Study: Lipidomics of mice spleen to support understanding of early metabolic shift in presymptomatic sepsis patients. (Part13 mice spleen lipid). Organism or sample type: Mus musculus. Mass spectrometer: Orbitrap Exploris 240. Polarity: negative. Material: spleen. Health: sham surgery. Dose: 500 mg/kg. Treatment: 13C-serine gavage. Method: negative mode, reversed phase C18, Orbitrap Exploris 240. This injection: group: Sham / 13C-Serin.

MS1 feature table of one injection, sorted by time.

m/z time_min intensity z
485.963 1.80 2.3e5 1
552.009 1.80 2.0e5 1
471.941 1.80 1.9e5 1
523.056 1.80 1.8e5 1
531.952 1.80 1.8e5 1
371.066 1.80 1.6e5 1
487.126 1.80 1.5e5 1
367.185 1.81 2.2e5 1
607.077 1.82 1.0e6 1
626.002 1.82 8.9e5 1
447.063 1.82 4.2e5 -
636.031 1.82 3.9e5 1
563.069 1.82 3.8e5 1
581.994 1.82 2.9e5 1
655.060 1.82 2.3e5 1
448.063 1.82 2.3e5 1
673.985 1.82 1.7e5 1
665.954 1.82 1.5e5 1
661.979 1.83 1.7e5 1
357.013 1.83 1.6e5 1
221.842 1.86 4.7e5 -
205.840 1.87 4.2e5 -
655.976 1.88 5.9e5 1
637.053 1.88 5.5e5 1
666.005 1.88 1.9e5 1
257.819 1.91 1.6e5 -
204.974 1.94 1.5e5 -
645.948 1.96 2.5e5 -
647.945 1.97 2.6e5 1
639.050 1.97 2.4e5 -
698.973 1.98 5.0e5 -
367.184 1.98 3.2e5 -
371.066 1.99 8.1e5 1
683.005 1.99 6.7e5 1
299.026 1.99 6.2e5 1
699.971 1.99 5.9e5 1
695.109 1.99 5.7e5 1
693.035 1.99 4.0e5 1
570.846 1.99 3.0e5 -
1183.172 1.99 2.5e5 -
1185.167 1.99 1.8e5 1
681.024 1.99 1.7e5 -
203.087 2.00 1.4e6 -
722.009 2.00 7.6e5 -
668.032 2.00 5.6e5 -
298.047 2.00 5.3e5 -
203.074 2.00 4.5e5 -
623.109 2.00 4.4e5 1
507.121 2.00 3.4e5 -
625.031 2.00 2.7e5 -
320.886 2.00 2.1e5 -
697.048 2.00 1.9e5 -
294.885 2.00 1.8e5 -
508.876 2.00 1.7e5 -
321.904 2.00 1.5e5 -
561.131 2.01 1.3e6 1
695.976 2.01 1.1e6 1
664.059 2.01 8.0e5 -
701.086 2.01 7.3e5 1
730.039 2.01 6.1e5 1
625.105 2.01 5.8e5 1
719.091 2.01 5.2e5 1
1122.192 2.01 5.2e5 1
299.044 2.01 5.2e5 -
502.859 2.01 3.3e5 -
560.135 2.01 3.2e5 -
694.111 2.01 3.0e5 -
201.071 2.01 2.8e5 -
359.084 2.01 2.8e5 -
636.060 2.01 2.3e5 -
285.065 2.01 2.2e5 -
616.119 2.01 2.0e5 -
617.116 2.01 1.9e5 -
234.761 2.01 1.8e5 -
1169.196 2.01 1.7e5 -
1221.176 2.01 1.6e5 -
706.004 2.01 1.6e5 -
607.137 2.02 1.2e6 1
665.063 2.02 6.0e5 1
658.004 2.02 4.8e5 1
667.115 2.02 3.9e5 1
1159.170 2.02 3.2e5 -
372.901 2.02 3.0e5 -
618.057 2.02 3.0e5 -
615.118 2.02 2.9e5 -
606.141 2.02 2.7e5 -
1158.169 2.02 2.0e5 -
627.027 2.02 2.0e5 -
1114.246 2.02 1.7e5 -
1187.168 2.02 1.5e5 -
257.768 2.02 1.5e5 -
720.011 2.03 9.9e5 1
656.101 2.03 4.5e5 1
748.045 2.03 3.2e5 1
693.135 2.03 2.5e5 -
1037.237 2.03 2.0e5 -
1184.171 2.03 1.9e5 -
1126.269 2.03 1.6e5 -
705.003 2.03 1.5e5 -
327.233 2.04 8.1e5 1
